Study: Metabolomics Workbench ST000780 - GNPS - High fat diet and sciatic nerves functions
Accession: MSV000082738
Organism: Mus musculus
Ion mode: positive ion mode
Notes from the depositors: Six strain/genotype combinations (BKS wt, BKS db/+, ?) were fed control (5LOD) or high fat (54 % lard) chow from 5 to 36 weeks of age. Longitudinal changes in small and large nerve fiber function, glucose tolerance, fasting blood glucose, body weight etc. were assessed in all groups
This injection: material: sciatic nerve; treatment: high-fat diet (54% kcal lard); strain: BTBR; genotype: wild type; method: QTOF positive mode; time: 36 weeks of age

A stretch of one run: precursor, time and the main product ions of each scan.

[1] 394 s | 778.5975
{"mz": [184.0738,593.5411,598.5570,605.5523,637.5162,720.5521,760.6075],
 "ab": [21,4,5,10,14,100,8]}

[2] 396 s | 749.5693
{"mz": [184.0740,185.0766,186.0782,266.2853,279.2701,280.2687,362.2758,364.2614,365.2651,385.2747,386.2779,508.2772,608.5081,691.5506,731.5276,747.1544],
 "ab": [40,15,9,5,4,4,4,38,31,74,100,7,40,4,5,5]}

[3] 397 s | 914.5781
{"mz": [184.0736,602.5856,620.5941,720.5521,782.6499,800.6587,880.6153,914.5802],
 "ab": [6,14,20,49,100,47,53,15]}

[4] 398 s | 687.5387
{"mz": [59.0629,422.4036,499.4299,546.5016,611.4851,629.4975,687.5439],
 "ab": [6,2,27,1,13,8,100]}

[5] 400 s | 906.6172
{"mz": [264.2684,616.6027,628.5991,629.5511,630.6136,646.6085,712.5359,807.6317,808.6631,809.6584,826.6775,888.6403,906.6215],
 "ab": [8,7,29,9,6,24,7,6,100,6,29,4,29]}

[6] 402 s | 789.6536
{"mz": [184.0736,604.5348,731.6041],
 "ab": [27,5,100]}

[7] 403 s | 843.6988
{"mz": [184.0738,546.5233,564.5338,658.5818,726.5835,744.5967,784.5848,785.5840,843.6908],
 "ab": [12,10,15,23,46,11,7,100,35]}

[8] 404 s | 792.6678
{"mz": [184.0739,264.2687,606.5515,607.5552,734.5679],
 "ab": [46,7,5,27,100]}

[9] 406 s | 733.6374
{"mz": [184.0738,185.0769,186.0779,715.6002],
 "ab": [100,30,13,5]}

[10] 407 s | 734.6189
{"mz": [125.0004,184.0735,184.9630,496.3381,732.2118],
 "ab": [8,100,4,5,12]}

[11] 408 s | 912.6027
{"mz": [184.0733,718.5732,832.6615,912.6054],
 "ab": [12,100,11,27]}

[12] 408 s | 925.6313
{"mz": [184.0725,281.0511,341.0190,355.0703,356.0703,371.1015,372.1019,429.0884,430.0887,445.1208,446.1208,613.6122,630.6166,631.6196,666.6399,731.6040,792.6680,793.6714,811.6816,828.6945,890.2325,891.6351,908.6496,925.6308],
 "ab": [16,4,6,15,11,12,9,11,9,6,5,6,4,16,5,97,4,100,38,6,8,78,6,15]}

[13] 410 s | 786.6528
{"mz": [59.0628,184.0734,185.0768,186.0780,264.2666,340.3587,530.5276,548.5396,566.5511,601.5170,606.6137,624.6282,710.5892,728.5983,786.6506],
 "ab": [3,9,2,1,2,1,1,7,1,1,9,13,14,5,100]}

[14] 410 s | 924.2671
{"mz": [281.0509,341.0174,355.0694,371.0999,429.0890,445.1190,503.1070,612.6054,630.6185,648.6276,792.6697,810.6821,889.2230,890.6347,924.2654],
 "ab": [5,8,27,25,19,15,4,5,15,4,81,25,12,53,100]}

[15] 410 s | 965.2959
{"mz": [59.0625,59.0671,184.0708,237.0848,616.6083,734.5637,760.5469,760.5868,796.6559,905.5954,965.2977],
 "ab": [5,1,6,7,5,14,1,12,2,3,100]}

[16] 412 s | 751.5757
{"mz": [203.1795,361.2735,362.2770,364.2599,365.2638,387.2882,388.2925,390.2765,391.2799,484.2799,485.2840,609.5231,610.5261,733.5323,749.1370],
 "ab": [6,89,100,10,7,20,25,64,56,8,10,6,86,10,4]}

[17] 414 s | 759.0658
{"mz": [184.0734,185.0771,264.2688,560.5375,577.5140,578.5513,579.5585,734.5635,735.5721,740.6021,741.6102,756.5507,757.5566],
 "ab": [100,10,13,17,6,18,6,12,10,38,13,10,15]}

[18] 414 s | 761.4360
{"mz": [86.0981,125.0004,184.0733,184.8512,184.9635,185.0757,497.3426,759.1470],
 "ab": [4,10,100,4,7,35,4,17]}

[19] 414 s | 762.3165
{"mz": [125.0002,184.0736,185.0765,186.0780,760.1433],
 "ab": [5,100,41,16,6]}

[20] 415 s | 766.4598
{"mz": [184.0746,185.0761,186.0735,186.0856,187.0777,419.2513,478.3129,478.3251,504.3531,577.5084,577.5328,578.5303,579.5215,581.5305,583.5316,586.5544,587.5648,625.5229,707.4946,749.6067,749.6487,760.5862,762.5356,762.5641,762.6028],
 "ab": [83,22,10,6,11,9,5,7,9,20,7,6,9,15,9,6,17,100,7,16,6,12,4,8,16]}

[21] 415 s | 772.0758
{"mz": [184.0730,573.5496,591.5536,599.5016,600.5084,723.4899,724.4962,753.5930,760.5820,761.5865,762.5922,772.0737],
 "ab": [41,4,4,11,11,16,14,5,100,92,4,15]}

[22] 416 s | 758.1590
{"mz": [184.0725,264.2677,548.5413,560.5388,578.5496,740.5978],
 "ab": [49,16,6,33,36,100]}

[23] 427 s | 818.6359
{"mz": [184.0743,633.5796,760.5815],
 "ab": [14,59,100]}

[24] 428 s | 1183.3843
{"mz": [190.0832,289.1550,402.2303,588.3142,614.3139,713.4036,760.5748,761.5927,762.5996,786.6005,794.6743,803.3862,810.5922,871.6068,887.5739,915.4912,937.0957,993.6519,994.1483,1014.5446,1050.1847,1050.6857,1087.3418,1087.6810,1120.3601,1120.6970,1123.7373,1124.2328,1139.7037,1161.6407,1173.2566,1173.7578,1177.7128,1178.0469,1178.3512,1183.3801],
 "ab": [3,7,4,3,5,2,12,6,2,8,4,2,7,2,6,4,5,8,4,2,5,5,7,8,32,33,5,8,6,3,9,5,6,6,2,100]}

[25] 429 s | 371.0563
{"mz": [59.0650,116.9701,129.0522,134.9775,159.0133,192.9003,195.0372,268.2695,268.9472,294.9991,310.9952,311.0092,329.0086,353.0442,371.0546],
 "ab": [9,41,9,10,5,5,82,9,12,10,11,6,24,11,100]}

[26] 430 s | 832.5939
{"mz": [184.0743,647.5959,649.5159,773.5045,774.5986,832.5936],
 "ab": [8,79,4,5,62,100]}

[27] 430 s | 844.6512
{"mz": [184.0738,659.5953,786.5979],
 "ab": [13,91,100]}

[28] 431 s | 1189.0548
{"mz": [289.1536,614.3134,637.4742,713.3854,760.5799,810.5879,831.0123,937.1185,993.6494,996.5323,1050.1841,1050.6840,1087.3379,1087.6794,1120.3594,1120.3885,1120.6918,1123.7269,1139.7219,1173.2559,1173.7671,1177.7163,1178.0360,1183.3804,1183.7212,1184.0640,1189.0548],
 "ab": [9,6,5,4,40,6,5,8,6,4,9,5,5,6,18,11,26,8,4,13,5,16,16,98,100,4,11]}

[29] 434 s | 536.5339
{"mz": [253.2733,264.2681,265.2717,266.2753,270.2835,271.2848,281.0628,282.2815,283.2812,284.2880,415.0416,518.5105,518.5434,536.5300],
 "ab": [3,26,45,17,2,2,2,3,3,4,2,7,3,100]}

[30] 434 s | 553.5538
{"mz": [252.2684,253.2713,264.2690,265.2722,282.2785,283.2821,517.5153,535.5270],
 "ab": [5,5,49,53,8,8,14,100]}
